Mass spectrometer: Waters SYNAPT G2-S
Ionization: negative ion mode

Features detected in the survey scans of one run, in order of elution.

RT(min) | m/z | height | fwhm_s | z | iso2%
1.80 | 371.055 | 1.3e3 | 5 | - | -
1.80 | 200.091 | 1.2e3 | 12 | - | -
1.80 | 299.034 | 1.1e3 | 6 | - | -
1.80 | 111.044 | 1.0e3 | 11 | - | -
1.80 | 196.060 | 1.0e3 | 9 | - | -
1.80 | 245.970 | 1.0e3 | 8 | - | -
1.80 | 236.058 | 9.4e2 | 10 | - | -
1.80 | 291.105 | 8.7e2 | 13 | - | -
1.80 | 145.013 | 8.5e2 | 21 | - | -
1.80 | 363.033 | 5.0e2 | 4 | - | -
1.82 | 509.054 | 3.8e3 | 4 | - | -
1.82 | 379.063 | 3.8e3 | 4 | - | -
1.82 | 325.094 | 3.7e3 | 4 | - | -
1.82 | 333.025 | 2.4e3 | 5 | - | -
1.82 | 246.042 | 2.2e3 | 5 | - | -
1.82 | 301.138 | 2.2e3 | 7 | - | -
1.82 | 193.034 | 1.9e3 | 8 | - | -
1.82 | 159.031 | 1.9e3 | 10 | - | -
1.82 | 388.121 | 1.6e3 | 5 | - | -
1.82 | 243.134 | 1.0e3 | 8 | - | -
1.82 | 230.102 | 8.6e2 | 8 | - | -
1.82 | 154.050 | 6.7e2 | 7 | - | -
1.84 | 131.034 | 4.0e3 | 6 | - | -
1.84 | 389.068 | 3.2e3 | 5 | - | -
1.84 | 215.996 | 3.1e3 | 6 | - | -
1.84 | 313.053 | 3.1e3 | 6 | - | -
1.84 | 275.021 | 3.0e3 | 7 | - | -
1.84 | 317.076 | 2.7e3 | 7 | - | -
1.84 | 371.094 | 2.6e3 | 5 | - | -
1.84 | 352.101 | 2.5e3 | 6 | - | -
1.84 | 248.021 | 2.5e3 | 4 | - | -
1.84 | 241.034 | 2.3e3 | 8 | - | -
1.84 | 359.094 | 2.3e3 | 7 | - | -
1.84 | 226.071 | 1.9e3 | 6 | - | -
1.84 | 347.090 | 1.9e3 | 10 | - | -
1.84 | 277.117 | 1.9e3 | 6 | - | -
1.84 | 240.049 | 1.9e3 | 6 | - | -
1.84 | 270.108 | 1.9e3 | 5 | - | -
1.84 | 322.093 | 1.6e3 | 5 | - | -
1.84 | 244.081 | 1.4e3 | 8 | - | -
1.84 | 419.025 | 1.2e3 | 8 | - | -
1.87 | 194.044 | 3.8e3 | 7 | - | -
1.87 | 128.035 | 3.8e3 | 11 | - | -
1.87 | 291.015 | 3.2e3 | 6 | - | -
1.87 | 255.990 | 2.6e3 | 4 | - | -
1.87 | 449.032 | 2.4e3 | 6 | - | -
1.87 | 264.088 | 1.9e3 | 11 | - | -
1.87 | 272.022 | 1.2e3 | 7 | - | -
1.87 | 231.085 | 1.2e3 | 6 | - | -
1.87 | 233.101 | 1.1e3 | 10 | - | -
1.87 | 329.132 | 1.0e3 | 6 | - | -
1.87 | 366.118 | 6.8e2 | 10 | - | -
1.88 | 332.042 | 2.9e3 | 3 | - | -
1.88 | 339.066 | 1.2e3 | 8 | - | -
1.88 | 351.127 | 4.8e2 | 8 | - | -
1.90 | 303.015 | 2.7e3 | 4 | - | -
1.90 | 184.061 | 1.7e3 | 11 | - | -
1.90 | 450.102 | 1.4e3 | 11 | - | -
1.90 | 283.984 | 1.2e3 | 7 | - | -
1.90 | 683.106 | 7.3e2 | 5 | - | -
1.90 | 252.033 | 3.9e2 | 6 | - | -
1.92 | 272.058 | 4.6e3 | 5 | - | -
1.92 | 270.005 | 3.7e3 | 3 | - | -
1.92 | 709.113 | 3.2e3 | 4 | - | -
1.92 | 227.102 | 3.2e3 | 6 | - | -
1.92 | 407.060 | 2.5e3 | 5 | - | -
1.92 | 216.087 | 1.9e3 | 4 | - | -
1.92 | 347.041 | 6.0e2 | 7 | - | -
1.93 | 137.024 | 4.6e3 | 4 | - | -
1.93 | 308.114 | 4.4e3 | 5 | - | -
1.93 | 415.083 | 3.6e3 | 5 | - | -
1.93 | 284.123 | 3.5e3 | 5 | - | -
1.93 | 302.132 | 3.1e3 | 6 | - | -
1.93 | 285.143 | 2.2e3 | 4 | - | -
1.93 | 639.112 | 1.9e3 | 7 | - | -
1.93 | 202.107 | 1.6e3 | 5 | - | -
1.93 | 310.089 | 1.4e3 | 3 | - | -
1.93 | 204.069 | 1.3e3 | 3 | - | -
1.93 | 529.059 | 7.6e2 | 6 | - | -
1.93 | 545.052 | 6.6e2 | 11 | - | -
1.95 | 206.045 | 4.2e3 | 3 | - | -
1.95 | 152.035 | 4.1e3 | 4 | - | -
1.95 | 162.055 | 3.9e3 | 4 | - | -
1.95 | 293.075 | 2.5e3 | 3 | - | -
1.95 | 421.041 | 9.4e2 | 4 | - | -
1.97 | 135.044 | 3.5e3 | 5 | - | -
1.97 | 400.958 | 3.5e3 | 4 | - | -
1.97 | 378.976 | 3.4e3 | 3 | - | -
1.97 | 609.136 | 3.2e3 | 3 | - | -
1.97 | 249.005 | 2.5e3 | 4 | - | -
1.97 | 234.077 | 2.5e3 | 5 | - | -
1.97 | 471.156 | 2.0e3 | 3 | - | -
1.97 | 309.009 | 1.8e3 | 7 | - | -
1.97 | 264.088 | 1.7e3 | 5 | - | -
1.97 | 262.985 | 1.6e3 | 6 | - | -
1.97 | 198.076 | 1.0e3 | 11 | - | -
1.97 | 298.141 | 3.8e2 | 6 | - | -
1.99 | 304.047 | 4.9e3 | 5 | - | -
1.99 | 388.139 | 3.0e3 | 3 | 1 | -
1.99 | 584.099 | 2.9e3 | 3 | - | -
